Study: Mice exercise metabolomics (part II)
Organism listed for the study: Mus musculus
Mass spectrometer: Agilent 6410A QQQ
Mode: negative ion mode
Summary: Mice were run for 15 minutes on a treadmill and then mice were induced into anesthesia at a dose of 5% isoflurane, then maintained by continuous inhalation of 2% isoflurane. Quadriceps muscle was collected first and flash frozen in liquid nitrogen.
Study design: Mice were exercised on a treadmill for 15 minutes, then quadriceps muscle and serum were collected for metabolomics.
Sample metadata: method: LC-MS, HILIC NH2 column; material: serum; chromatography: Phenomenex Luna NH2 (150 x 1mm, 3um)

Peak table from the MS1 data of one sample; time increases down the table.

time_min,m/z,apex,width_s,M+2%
23.36,155.949,1.4e3,9,-
23.36,285.097,9.9e2,8,-
23.36,191.023,6.9e2,7,-
23.38,287.914,1.8e3,10,-
23.38,456.834,9.4e2,43,-
23.40,259.922,1.7e3,7,-
23.40,195.813,1.4e3,7,-
23.40,380.906,9.7e2,9,-
23.40,412.825,7.7e2,51,-
23.41,331.918,1.1e3,8,-
23.41,997.014,1.1e3,22,-
23.41,156.948,9.9e2,9,-
23.41,143.110,8.4e2,9,-
23.41,171.142,8.1e2,11,-
23.41,193.057,7.4e2,7,-
23.43,311.911,1.5e3,8,-
23.43,439.879,1.1e3,30,-
23.45,162.840,1.3e3,8,-
23.45,352.860,1.2e3,60,-
23.45,372.974,7.9e2,32,-
23.45,503.277,7.7e2,8,-
23.46,272.886,1.5e3,9,-
23.46,261.060,8.8e2,8,-
23.46,325.022,8.2e2,13,-
23.53,194.936,9.4e2,17,-
23.61,1040.041,7.3e2,8,-
23.63,276.934,1.3e3,11,-
23.63,289.912,1.2e3,30,-
23.63,274.884,1.1e3,9,-
23.63,456.838,9.2e2,5,-
23.65,214.919,2.0e3,25,-
23.65,475.845,1.1e3,51,-
23.65,350.860,6.9e2,7,-
23.66,160.850,1.1e3,6,-
23.66,487.286,8.6e2,32,-
23.68,261.062,9.9e2,12,-
23.68,329.926,9.8e2,32,-
23.70,311.915,1.9e3,17,-
23.70,260.923,1.5e3,15,-
23.70,293.896,7.7e2,11,-
23.70,350.867,6.8e2,13,-
23.71,372.976,6.9e2,38,-
23.73,257.823,1.2e3,10,-
23.73,370.873,9.6e2,19,-
23.76,160.846,1.4e3,29,-
23.76,331.924,1.2e3,45,-
23.78,174.960,2.1e3,12,-
23.78,338.899,1.6e3,12,-
23.78,283.268,1.6e3,29,-
23.78,500.838,8.4e2,19,-
23.78,294.895,8.0e2,16,-
23.78,209.070,7.5e2,20,-
23.80,196.908,1.5e3,19,-
23.80,219.850,8.3e2,20,-
23.80,517.854,7.0e2,53,-
23.83,398.864,1.1e3,18,-
23.83,299.824,1.1e3,24,-
23.83,476.843,1.1e3,13,-
23.83,143.112,1.0e3,65,-
23.83,194.920,8.5e2,7,-
23.85,259.925,2.1e3,34,-
23.85,332.920,1.7e3,13,-
23.85,208.075,1.1e3,28,-
23.85,395.869,1.0e3,11,-
23.86,155.950,1.5e3,23,-
23.86,380.911,1.1e3,24,-
23.86,199.808,1.0e3,22,-
23.86,439.882,9.8e2,23,-
23.86,414.884,9.5e2,10,-
23.86,191.024,7.2e2,17,-
23.88,318.893,9.5e2,19,-
23.90,297.824,1.2e3,15,-
23.90,261.059,1.0e3,16,-
23.91,293.898,8.2e2,7,-
23.91,473.855,7.4e2,8,-
23.93,366.890,1.5e3,35,-
23.93,395.872,1.3e3,53,-
23.93,116.965,1.0e3,37,-
23.95,197.810,1.8e3,23,-
23.95,195.813,1.5e3,8,-
23.95,157.127,1.2e3,32,-
23.95,255.826,1.2e3,30,-
23.95,248.975,9.6e2,17,-
23.95,705.993,6.9e2,21,-
23.96,285.102,9.2e2,13,-
23.98,276.936,1.5e3,46,-
23.98,193.059,8.3e2,46,-
24.00,290.905,8.2e2,19,-
24.00,230.921,7.8e2,35,-
24.00,536.805,6.9e2,13,-
24.01,196.906,1.3e3,15,-
24.01,350.865,7.0e2,24,-
24.03,176.050,1.5e3,34,-
24.03,162.843,1.2e3,27,-
24.03,186.976,7.0e2,8,-
24.05,332.917,1.7e3,16,-
24.06,518.853,1.3e3,166,-
24.06,274.887,1.2e3,35,-
24.06,489.282,7.4e2,23,-
24.08,313.913,1.7e3,32,-
